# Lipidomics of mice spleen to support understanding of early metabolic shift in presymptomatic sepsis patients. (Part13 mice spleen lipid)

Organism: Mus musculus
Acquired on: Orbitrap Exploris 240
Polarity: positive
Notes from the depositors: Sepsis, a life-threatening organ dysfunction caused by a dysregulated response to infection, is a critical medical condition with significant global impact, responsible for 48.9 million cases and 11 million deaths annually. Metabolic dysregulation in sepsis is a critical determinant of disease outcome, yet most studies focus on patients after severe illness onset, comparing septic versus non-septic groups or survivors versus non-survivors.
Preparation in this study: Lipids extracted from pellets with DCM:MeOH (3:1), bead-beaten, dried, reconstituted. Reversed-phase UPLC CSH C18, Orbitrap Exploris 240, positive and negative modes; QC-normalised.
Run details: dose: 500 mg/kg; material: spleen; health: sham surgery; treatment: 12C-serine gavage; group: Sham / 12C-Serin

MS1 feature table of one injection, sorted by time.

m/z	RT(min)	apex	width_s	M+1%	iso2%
822.602	13.31	1.0e6	6	-	-
759.563	13.31	9.8e5	11	-	-
748.550	13.31	8.1e5	3	-	-
846.623	13.31	7.3e5	7	-	-
795.255	13.31	6.5e5	8	90	-
825.108	13.31	6.4e5	7	-	-
836.114	13.31	5.4e5	7	101	-
837.740	13.31	5.4e5	4	-	-
850.623	13.31	5.3e5	6	-	-
830.488	13.31	5.2e5	7	-	-
766.236	13.31	5.2e5	9	-	-
767.678	13.31	5.1e5	7	-	-
803.476	13.31	4.9e5	6	-	-
900.708	13.31	4.7e5	5	-	-
826.858	13.31	4.7e5	8	-	-
793.695	13.31	4.7e5	5	-	-
766.010	13.31	4.3e5	5	-	-
832.236	13.31	4.0e5	5	-	-
771.013	13.31	3.9e5	6	-	-
787.133	13.31	3.9e5	7	-	-
788.801	13.31	3.8e5	6	-	-
1169.363	13.31	3.8e5	9	-	-
849.597	13.31	3.7e5	3	-	-
927.491	13.31	3.4e5	4	-	-
812.222	13.31	3.4e5	6	130	-
787.245	13.31	3.4e5	7	-	-
772.902	13.31	2.9e5	4	-	-
819.603	13.32	8.3e5	10	-	-
776.617	13.32	8.3e5	4	50	-
798.592	13.32	6.6e5	7	-	-
821.229	13.32	6.4e5	7	-	-
834.116	13.32	6.1e5	9	-	-
848.619	13.32	5.9e5	11	-	-
779.130	13.32	5.8e5	7	79	-
767.788	13.32	5.5e5	5	-	-
950.705	13.32	5.2e5	9	52	-
888.652	13.32	5.2e5	9	-	-
782.354	13.32	4.7e5	7	-	-
788.914	13.32	4.6e5	7	-	-
803.094	13.32	4.6e5	11	-	-
767.899	13.32	4.6e5	7	-	-
854.128	13.32	4.5e5	9	-	-
826.609	13.32	4.5e5	5	119	-
795.474	13.32	4.4e5	6	-	-
814.100	13.32	4.4e5	8	145	-
821.354	13.32	4.1e5	3	-	-
753.111	13.32	4.0e5	3	-	-
939.098	13.32	3.8e5	10	-	-
780.909	13.32	3.7e5	5	-	-
951.114	13.32	3.7e5	6	-	-
783.081	13.32	3.6e5	4	-	-
815.851	13.32	3.6e5	5	-	-
859.758	13.32	3.4e5	7	-	-
749.888	13.32	3.4e5	3	-	-
774.127	13.32	3.3e5	6	-	-
803.258	13.32	3.3e5	9	-	-
772.583	13.33	1.3e6	8	45	-
806.602	13.33	1.2e6	8	-	-
808.594	13.33	7.6e5	13	-	-
792.029	13.33	6.9e5	5	-	-
828.735	13.33	6.1e5	5	-	-
832.500	13.33	5.4e5	3	-	-
772.458	13.33	5.3e5	5	-	-
848.510	13.33	5.0e5	9	-	-
785.464	13.33	5.0e5	8	-	-
778.911	13.33	4.8e5	8	-	-
863.633	13.33	4.4e5	6	-	-
846.747	13.33	4.4e5	4	-	-
806.480	13.33	3.9e5	6	-	-
800.256	13.33	3.8e5	3	-	-
795.712	13.33	3.8e5	5	-	-
783.911	13.33	3.8e5	6	-	-
841.370	13.33	3.3e5	5	-	-
818.046	13.33	3.0e5	4	-	-
811.602	13.34	7.3e5	13	-	-
962.715	13.34	4.7e5	7	-	-
1198.636	13.34	4.6e5	3	-	-
835.735	13.34	4.2e5	3	-	-
973.924	13.34	3.8e5	8	-	-
779.019	13.34	3.7e5	4	-	-
785.360	13.34	3.5e5	4	-	-
973.721	13.34	3.5e5	6	-	-
839.367	13.34	3.3e5	3	-	-
811.487	13.34	3.2e5	8	-	-
769.014	13.34	2.6e5	6	-	-
644.598	13.35	9.0e5	3	48	-
799.923	13.35	6.8e5	4	-	-
804.928	13.35	5.6e5	5	-	-
666.579	13.35	5.5e5	3	-	-
805.096	13.35	5.2e5	9	-	-
824.276	13.35	5.0e5	5	-	-
717.685	13.35	4.4e5	7	-	-
796.809	13.35	4.2e5	4	-	-
1212.896	13.35	4.1e5	5	-	-
1213.147	13.35	3.7e5	7	-	-
610.540	13.37	2.1e6	4	37	-
605.585	13.37	1.1e6	4	37	-
626.514	13.37	7.5e5	4	-	-
835.617	13.37	5.5e5	7	-	-
791.916	13.37	5.3e5	8	-	-
852.252	13.37	4.7e5	8	-	-
790.473	13.37	4.7e5	3	-	-
788.463	13.37	4.7e5	7	-	-
997.142	13.37	4.5e5	6	-	-
832.114	13.37	4.5e5	4	-	-
795.142	13.37	4.4e5	5	-	-
985.933	13.37	4.2e5	6	-	-
1227.406	13.37	4.2e5	6	-	-
830.236	13.37	4.2e5	4	-	-
769.235	13.37	3.9e5	9	-	-
877.645	13.37	3.8e5	6	-	-
815.601	13.37	3.4e5	8	-	-
1198.384	13.37	3.3e5	8	-	-
812.101	13.37	3.2e5	5	-	-
770.903	13.37	3.0e5	3	-	-
1224.247	13.37	3.0e5	6	-	-
717.539	13.37	2.7e5	6	-	-
808.041	13.37	2.5e5	5	-	-
361.366	13.37	2.1e5	14	-	-
565.567	13.38	1.5e6	7	39	-
638.656	13.38	1.4e6	9	43	-
904.670	13.38	5.4e5	7	-	-
570.547	13.38	5.1e5	3	-	-
892.298	13.38	5.0e5	3	63	-
843.623	13.38	4.5e5	10	-	-
983.718	13.38	3.7e5	7	-	-
1053.156	13.38	3.6e5	5	-	-
962.317	13.38	3.6e5	10	-	-
1028.181	13.38	3.5e5	5	-	-
817.824	13.38	3.4e5	5	-	-
1224.326	13.38	3.1e5	7	-	-
974.327	13.38	3.1e5	6	-	-
587.549	13.38	2.8e5	5	-	-
1242.170	13.38	2.8e5	7	-	-
853.634	13.38	2.6e5	5	-	-
1001.288	13.38	2.1e5	3	-	-
1072.234	13.39	2.0e6	6	101	95
802.632	13.39	7.7e5	7	48	-
985.731	13.39	4.1e5	7	-	-
624.641	13.39	3.1e5	5	-	-
997.341	13.39	3.1e5	6	-	-
742.555	13.39	3.0e5	6	-	-
1030.176	13.39	2.9e5	3	-	-
843.796	13.39	2.7e5	6	-	-
1212.645	13.39	2.6e5	5	-	-
1222.248	13.39	2.4e5	12	101	-
1164.284	13.40	5.5e5	6	81	-
1008.748	13.40	5.2e5	5	-	-
793.475	13.40	4.3e5	7	-	-
1008.949	13.40	3.8e5	3	-	-
804.488	13.40	3.3e5	11	-	-
1257.182	13.40	3.2e5	4	-	-
1227.156	13.40	3.2e5	6	105	-
1256.930	13.40	2.9e5	6	-	-
1270.939	13.40	2.8e5	3	-	-
432.280	13.40	2.7e5	12	-	-
611.628	13.40	2.1e5	10	-	-
1190.316	13.41	2.2e6	6	-	-
1195.221	13.41	1.8e6	28	-	-
1087.251	13.41	1.7e6	5	92	61
1086.250	13.41	1.5e6	5	-	-
758.222	13.41	1.2e6	4	-	-
759.224	13.41	1.1e6	4	70	44
1051.154	13.41	1.1e6	5	60	-
1194.315	13.41	1.1e6	6	54	23
1050.153	13.41	9.9e5	5	-	-
1139.255	13.41	7.7e5	6	52	-
1049.155	13.41	7.4e5	5	-	-
1067.132	13.41	6.6e5	5	68	-
1162.285	13.41	5.9e5	6	-	-
1178.294	13.41	5.1e5	6	-	-
863.138	13.41	4.6e5	8	-	-
833.613	13.41	4.2e5	6	132	-
770.605	13.41	3.9e5	4	-	-
1027.181	13.41	3.4e5	5	-	-
1031.965	13.41	3.3e5	7	-	-
853.305	13.41	3.1e5	4	-	-
1241.918	13.41	3.1e5	6	-	-
863.312	13.41	2.8e5	5	-	-
1009.352	13.41	2.3e5	5	-	-
799.668	13.42	1.4e6	5	-	-
802.573	13.42	1.3e6	5	58	-
662.572	13.42	7.2e5	5	43	-
1065.133	13.42	5.8e5	5	94	-
1020.758	13.42	5.6e5	4	-	-
824.554	13.42	5.2e5	4	70	-
1032.168	13.42	5.1e5	5	-	-
840.649	13.42	5.1e5	5	49	-
1020.559	13.42	4.3e5	6	-	-
1055.385	13.42	3.9e5	5	-	-
742.271	13.42	3.7e5	3	-	-
1020.358	13.42	3.7e5	6	-	-
1029.177	13.42	3.6e5	5	-	-
872.818	13.42	3.3e5	5	-	-
1285.700	13.42	3.3e5	4	-	-
1255.278	13.42	3.2e5	14	-	-
1031.765	13.42	3.0e5	4	-	-
978.761	13.42	2.4e5	11	-	-
702.413	13.42	2.4e5	11	-	-
1133.273	13.42	2.3e5	5	-	-
886.526	13.42	2.1e5	3	-	-
804.591	13.43	1.6e6	5	55	-
667.528	13.43	6.0e5	3	48	-
800.268	13.43	4.2e5	3	68	-
862.976	13.43	3.9e5	3	-	-
1055.584	13.43	3.6e5	3	-	-
1043.775	13.43	3.2e5	5	-	-
1299.958	13.43	3.2e5	6	-	-
683.501	13.43	2.6e5	5	-	-
685.204	13.43	2.1e5	11	-	-
774.637	13.44	2.0e6	9	52	14
1197.220	13.44	1.2e6	22	-	-
670.223	13.44	4.9e5	3	63	-
665.492	13.44	4.9e5	3	44	-
775.576	13.44	4.4e5	10	-	-
1032.368	13.44	3.5e5	4	-	-
1055.786	13.44	2.9e5	5	-	-
882.158	13.44	2.4e5	4	119	-
853.471	13.44	2.3e5	5	-	-
1054.982	13.44	2.1e5	4	-	-
818.196	13.44	2.1e5	3	-	-
649.517	13.45	7.3e5	3	50	-
644.561	13.45	6.0e5	4	-	-
970.300	13.45	3.8e5	5	59	-
627.535	13.45	3.0e5	3	-	-
1043.975	13.45	2.9e5	6	-	-
1078.400	13.45	2.7e5	5	-	-
1055.183	13.45	2.4e5	5	-	-
901.839	13.45	2.3e5	3	-	-
788.616	13.45	2.2e5	7	-	-
866.664	13.46	2.2e6	5	52	16
1101.818	13.46	4.8e5	4	-	-
1134.787	13.46	3.9e5	3	81	-
1090.009	13.46	3.2e5	3	-	-
1078.602	13.46	3.0e5	3	-	-
1078.200	13.46	2.3e5	5	-	-
892.166	13.46	2.1e5	4	-	-
758.854	13.47	3.3e5	4	-	-
1067.193	13.47	3.1e5	4	-	-
911.344	13.47	2.8e5	4	86	-
1090.409	13.47	2.8e5	4	-	-
1078.799	13.47	2.7e5	5	-	-
1101.615	13.47	2.6e5	4	-	-
1102.017	13.47	2.3e5	5	-	-
1329.483	13.47	2.3e5	3	-	-
1113.624	13.47	2.2e5	4	-	-
921.183	13.47	2.2e5	6	-	-
368.425	13.48	6.3e5	27	33	-
670.577	13.48	4.1e5	3	-	-
792.165	13.48	4.0e5	3	-	-
675.533	13.48	3.5e5	3	-	-
1113.225	13.48	3.0e5	3	-	-
1066.792	13.48	2.8e5	5	-	-
1343.742	13.48	2.6e5	5	-	-
902.007	13.48	2.6e5	4	-	-
800.601	13.48	2.4e5	4	-	-
792.306	13.48	2.2e5	3	-	-
1005.166	13.50	2.1e6	3	89	89
288.922	13.50	5.0e5	19	-	-
1011.250	13.50	4.1e5	3	-	-
580.567	13.50	3.5e5	3	-	-
622.614	13.50	3.3e5	13	-	-
930.861	13.50	3.1e5	3	-	-
691.506	13.50	2.8e5	3	48	-
950.375	13.50	2.8e5	3	-	-
1156.186	13.50	2.6e5	3	-	-
921.018	13.50	2.6e5	4	-	-
825.330	13.50	2.6e5	3	-	-
452.395	13.50	2.6e5	10	-	-
809.036	13.50	2.5e5	4	-	-
283.175	13.50	2.4e5	10	-	-
991.188	13.51	2.4e6	3	63	41
990.182	13.51	2.2e6	3	-	-
989.189	13.51	1.9e6	3	-	-
967.211	13.51	1.6e6	3	90	81
1176.291	13.51	6.8e5	6	81	-
1120.223	13.51	5.9e5	5	62	38
1118.223	13.51	5.2e5	4	99	-
704.559	13.51	4.6e5	3	-	-
1025.262	13.51	3.8e5	5	-	-
1179.294	13.51	3.7e5	7	-	-
1084.344	13.51	3.6e5	3	-	-
1010.250	13.51	3.3e5	3	-	-
1141.203	13.51	3.2e5	3	105	-
1166.281	13.51	3.1e5	7	-	-
877.159	13.51	3.0e5	4	-	-
1086.346	13.51	3.0e5	5	71	-
950.203	13.51	2.9e5	5	78	-
891.997	13.51	2.9e5	5	-	-
1136.639	13.51	2.7e5	3	-	-
817.039	13.51	2.2e5	3	-	-
848.272	13.52	6.3e5	8	-	-
850.271	13.52	5.0e5	6	53	-
718.611	13.52	3.4e5	6	41	-
969.730	13.52	3.2e5	6	-	-
1174.288	13.52	2.3e5	6	-	-
850.669	13.53	1.8e6	7	56	19
548.504	13.53	1.2e6	7	47	-
808.748	13.53	2.3e5	5	-	-
824.653	13.54	2.4e6	5	51	-
817.193	13.54	1.4e6	3	64	55
862.288	13.54	1.2e6	4	82	79
945.200	13.54	8.2e5	3	81	75
998.289	13.54	7.3e5	9	82	72
931.221	13.54	4.7e5	3	62	-
929.222	13.54	4.4e5	3	-	-
569.433	13.54	4.4e5	6	-	-
930.224	13.54	4.3e5	3	-	-
624.556	13.54	3.9e5	4	-	-
629.511	13.54	3.8e5	4	-	-
1285.274	13.54	3.2e5	5	103	62
1448.161	13.54	2.9e5	4	69	-
1237.261	13.54	2.1e5	10	-	-
590.551	13.54	2.0e5	4	-	-
952.301	13.55	2.4e6	3	76	72
980.333	13.55	1.5e6	3	98	90
691.529	13.55	8.3e5	3	44	-
683.501	13.55	3.7e5	3	-	-
662.572	13.56	8.4e5	4	48	-
686.572	13.56	8.3e5	3	53	-
667.528	13.56	6.0e5	5	63	-
752.559	13.56	5.9e5	5	-	-
707.501	13.56	4.5e5	3	-	-
1058.256	13.57	1.1e6	5	88	93
1007.344	13.57	9.1e5	3	-	-
685.436	13.57	8.6e5	20	60	-
701.409	13.57	4.8e5	18	-	-
794.642	13.57	3.0e5	3	-	-
1388.193	13.57	2.9e5	3	-	-
239.149	13.57	2.7e5	10	-	-
540.447	13.57	2.5e5	9	-	-
1008.356	13.58	2.0e6	3	82	70
889.232	13.58	6.8e5	6	89	69
1116.318	13.58	4.6e5	3	-	-
228.105	13.58	2.7e5	12	-	-
1038.320	13.59	2.4e6	3	71	-
876.684	13.59	2.0e6	4	56	-
892.298	13.61	1.7e6	3	86	59
826.668	13.61	1.3e6	5	-	-
802.573	13.61	5.9e5	5	-	-
415.037	13.61	4.6e5	5	-	-
388.254	13.61	4.3e5	8	-	-
359.029	13.62	2.4e6	4	-	-
1149.493	13.62	2.3e6	3	-	-
299.062	13.62	2.1e6	3	-	-
1112.289	13.62	2.0e6	3	-	-
836.169	13.62	1.8e6	3	-	-
972.735	13.62	1.7e6	3	57	-
903.655	13.62	1.7e6	3	51	-
355.070	13.62	1.7e6	4	-	-
268.979	13.62	1.4e6	3	-	-
1132.304	13.62	1.0e6	3	-	-
300.062	13.62	8.4e5	4	-	-
227.450	13.62	8.0e5	5	-	-
426.319	13.62	7.8e5	4	60	-
1175.279	13.62	7.8e5	7	-	-
815.742	13.62	7.6e5	4	-	-
287.086	13.62	7.5e5	3	-	-
286.586	13.62	7.5e5	3	-	-
980.588	13.62	7.2e5	4	-	-
287.077	13.62	7.0e5	3	-	-
1131.306	13.62	6.8e5	3	-	-
1372.362	13.62	6.4e5	4	-	-
1187.352	13.63	2.0e6	5	-	-
1252.282	13.63	2.0e6	13	61	38
897.636	13.63	1.1e6	4	-	-
285.010	13.63	9.4e5	3	-	-
286.836	13.63	8.1e5	3	-	-
429.089	13.63	6.7e5	5	-	-
610.625	13.63	6.2e5	8	-	-
616.464	13.63	4.9e5	7	-	-
1196.221	13.64	2.2e6	13	-	-
1194.221	13.64	1.8e6	8	-	-
800.654	13.64	1.5e6	6	51	-
1250.282	13.64	1.4e6	8	90	-
1173.339	13.64	1.3e6	5	-	-
1404.172	13.64	1.2e6	3	-	-
1198.218	13.64	1.1e6	7	-	-
696.239	13.64	8.5e5	3	-	-
1111.288	13.64	7.6e5	4	-	-
482.405	13.64	6.4e5	8	-	-
836.628	13.64	3.6e5	5	-	-
817.193	13.65	1.1e6	3	70	48
839.630	13.65	4.9e5	3	-	-
693.565	13.66	2.1e6	3	33	-
981.334	13.66	1.3e6	3	-	-
980.333	13.66	1.2e6	5	-	-
1164.283	13.66	9.4e5	3	48	-
1162.280	13.66	6.6e5	4	-	-
734.567	13.66	2.9e5	3	-	-
468.389	13.66	2.8e5	16	-	-
930.269	13.66	2.7e5	3	-	-
313.274	13.67	1.0e6	6	19	-
688.609	13.67	7.8e5	3	-	-
732.589	13.67	7.5e5	5	45	-
1119.226	13.67	7.0e5	3	86	74
1175.975	13.67	6.6e5	3	88	-
569.514	13.67	6.6e5	3	-	-
659.484	13.67	6.3e5	3	51	-
653.467	13.67	5.2e5	3	-	-
